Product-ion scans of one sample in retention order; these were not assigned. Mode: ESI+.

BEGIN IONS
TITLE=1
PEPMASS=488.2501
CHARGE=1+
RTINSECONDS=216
123.1030 3
216.1092 46
274.1070 50
298.1307 5
356.2767 3
440.1821 11
471.2753 100
482.1411 42
END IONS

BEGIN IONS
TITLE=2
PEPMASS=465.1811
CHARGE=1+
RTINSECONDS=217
331.1519 4
377.1621 3
387.1930 64
408.3256 3
409.1557 45
433.1513 100
433.7719 3
447.2531 2
END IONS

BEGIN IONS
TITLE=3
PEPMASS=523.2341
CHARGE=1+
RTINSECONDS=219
251.1219 4
265.1325 4
311.1773 5
415.3843 6
419.2731 6
423.2201 5
433.2892 5
435.1924 7
458.6992 6
463.2580 38
465.1849 100
475.1733 4
476.4019 5
477.3347 6
479.2925 10
487.2570 9
491.2692 6
504.1947 5
505.2617 41
506.1812 21
513.9760 10
514.9117 12
END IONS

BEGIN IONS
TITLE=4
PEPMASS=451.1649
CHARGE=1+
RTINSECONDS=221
331.1515 4
387.2153 51
395.1176 100
433.1994 46
END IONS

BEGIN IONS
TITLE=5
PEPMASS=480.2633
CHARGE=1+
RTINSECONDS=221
114.8609 8
133.0864 16
139.1779 8
147.1351 7
179.0485 16
180.0422 30
181.0272 14
195.0431 10
197.0915 10
250.2751 7
257.1051 9
313.1201 23
353.1681 17
369.1843 48
382.0608 9
407.1043 37
424.1297 63
463.1004 67
463.1649 100
464.4781 8
END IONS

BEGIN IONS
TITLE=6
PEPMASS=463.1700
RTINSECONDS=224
275.0089 17
351.0404 21
407.1033 100
463.1703 69
END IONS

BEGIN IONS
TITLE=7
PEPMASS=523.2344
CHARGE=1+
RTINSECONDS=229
223.0292 2
239.3037 2
307.0577 3
323.1616 2
335.4019 2
343.2285 2
351.1452 4
362.9207 2
393.1905 4
423.2628 2
449.1433 2
459.0114 3
461.4086 3
463.1402 17
465.2102 81
487.3773 2
505.3974 25
506.3008 13
514.9457 12
517.7853 2
523.2335 100
END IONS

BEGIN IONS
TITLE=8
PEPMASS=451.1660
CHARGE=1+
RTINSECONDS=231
331.0996 4
377.0660 2
387.1827 54
395.0734 100
433.1279 49
434.2489 2
451.1694 16
END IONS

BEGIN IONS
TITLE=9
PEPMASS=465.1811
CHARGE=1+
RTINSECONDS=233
331.1363 3
377.1366 3
387.2007 62
408.3357 3
409.1729 37
433.1384 100
433.7622 2
END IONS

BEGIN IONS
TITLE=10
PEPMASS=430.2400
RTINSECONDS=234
115.0392 2
123.1171 15
159.0657 3
176.0923 6
216.1236 100
242.1393 4
298.2018 3
430.2448 55
END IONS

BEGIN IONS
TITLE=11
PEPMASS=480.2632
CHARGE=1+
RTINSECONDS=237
133.0859 5
148.0560 4
164.0476 7
179.0463 6
180.0422 12
181.0266 14
194.0582 5
195.0425 32
205.8966 4
230.9525 4
257.0596 4
273.1279 4
275.0069 6
278.1614 4
283.1110 5
313.1207 19
369.1837 44
407.1033 46
424.1289 56
436.4840 4
463.1656 100
469.7630 4
END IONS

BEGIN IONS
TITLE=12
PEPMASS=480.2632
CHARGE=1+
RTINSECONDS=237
400.3037 34
408.9221 3
424.1494 19
425.1451 3
462.4899 9
463.1929 100
464.1862 5
471.7418 21
472.4376 5
END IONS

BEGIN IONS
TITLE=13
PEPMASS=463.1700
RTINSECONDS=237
275.0087 16
351.0402 21
407.1031 100
463.1712 100
END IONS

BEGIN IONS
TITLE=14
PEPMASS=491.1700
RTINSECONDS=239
393.0512 18
435.0622 27
449.0854 100
473.2971 7
474.1761 4
END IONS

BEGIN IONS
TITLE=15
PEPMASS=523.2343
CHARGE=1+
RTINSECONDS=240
253.2976 2
325.1401 3
335.2004 2
351.1187 2
423.2766 3
438.1793 3
463.1520 17
463.9254 6
465.2079 100
466.2185 3
467.3409 2
479.4920 3
491.2443 4
496.1481 2
504.7412 4
505.4456 14
506.2131 27
514.8480 6
END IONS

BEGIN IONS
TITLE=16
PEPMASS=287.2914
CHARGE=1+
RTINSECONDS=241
104.0936 9
128.0462 14
147.1214 100
269.1812 7
END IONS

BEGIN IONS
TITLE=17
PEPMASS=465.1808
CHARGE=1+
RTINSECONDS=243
331.1298 4
377.1164 3
387.2155 64
408.3252 3
409.1628 40
433.1882 100
END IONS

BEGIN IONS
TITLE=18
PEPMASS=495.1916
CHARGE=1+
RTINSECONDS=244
369.1939 14
439.1130 100
439.8212 3
END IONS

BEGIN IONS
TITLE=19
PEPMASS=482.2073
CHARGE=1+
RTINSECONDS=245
419.3919 2
423.3037 3
425.1853 4
426.2443 3
440.1480 9
463.3211 3
464.4724 14
465.2574 100
472.9840 6
END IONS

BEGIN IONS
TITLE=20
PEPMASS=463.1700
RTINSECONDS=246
275.0090 11
351.0406 17
407.1035 100
463.1665 34
END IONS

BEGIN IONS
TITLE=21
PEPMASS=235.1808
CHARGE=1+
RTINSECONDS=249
86.9301 1
135.1616 1
137.1656 1
151.1449 1
163.1619 1
177.1259 1
179.1139 5
189.1488 2
191.1425 1
193.1066 1
203.1914 1
207.2488 1
217.1338 14
235.1771 100
END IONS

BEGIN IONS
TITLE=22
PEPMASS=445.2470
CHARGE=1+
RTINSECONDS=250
385.3145 3
426.5020 2
427.2829 12
428.1414 100
429.1154 6
END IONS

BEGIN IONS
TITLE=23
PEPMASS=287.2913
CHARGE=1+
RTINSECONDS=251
128.1207 3
147.0940 19
177.2206 1
201.1751 1
227.2498 2
241.2884 1
245.2643 1
269.2064 8
270.2458 1
287.2925 100
END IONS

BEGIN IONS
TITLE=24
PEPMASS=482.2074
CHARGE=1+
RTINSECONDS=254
425.1785 2
440.0895 16
463.4814 3
464.4393 10
465.1837 100
473.0725 4
END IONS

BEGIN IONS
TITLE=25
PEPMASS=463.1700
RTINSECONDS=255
275.0089 10
351.0403 17
407.1032 100
463.1661 30
END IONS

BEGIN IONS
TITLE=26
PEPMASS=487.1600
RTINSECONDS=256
431.2355 12
439.9349 76
469.3203 13
482.0045 100
END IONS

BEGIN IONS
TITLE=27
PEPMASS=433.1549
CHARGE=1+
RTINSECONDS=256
147.0153 2
321.0365 17
347.1362 4
377.1224 100
387.2252 3
388.2068 4
396.3322 10
397.3401 5
414.3436 9
415.3261 6
END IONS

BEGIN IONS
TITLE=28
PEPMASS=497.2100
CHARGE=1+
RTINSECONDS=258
197.0464 14
301.1288 2
371.1920 3
401.1960 43
419.2016 100
419.8677 3
440.1369 8
441.1036 12
447.1513 24
454.8948 3
465.1573 59
479.1725 28
END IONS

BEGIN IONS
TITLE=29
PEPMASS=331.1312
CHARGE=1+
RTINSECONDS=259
83.0880 10
174.9986 65
181.0115 6
227.0890 8
231.0592 41
271.2925 2
275.0847 100
303.2787 2
313.1955 10
END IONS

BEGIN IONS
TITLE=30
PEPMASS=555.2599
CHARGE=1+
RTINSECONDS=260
339.3438 2
425.3016 3
465.4285 2
492.5446 6
493.2203 8
495.3218 10
496.4875 13
497.2697 100
502.8463 11
513.4601 7
529.3920 2
536.4389 2
537.3513 12
538.3555 3
545.9059 2
546.8709 3
END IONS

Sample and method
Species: Homo sapiens
Acquired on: LTQ Velos ETD
Study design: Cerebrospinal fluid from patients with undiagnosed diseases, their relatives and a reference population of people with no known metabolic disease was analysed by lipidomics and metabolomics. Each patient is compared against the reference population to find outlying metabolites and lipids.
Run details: clinical group: reference population, no known metabolic disease; method: LC-MS/MS lipidomics, positive mode; material: cerebrospinal fluid
Title: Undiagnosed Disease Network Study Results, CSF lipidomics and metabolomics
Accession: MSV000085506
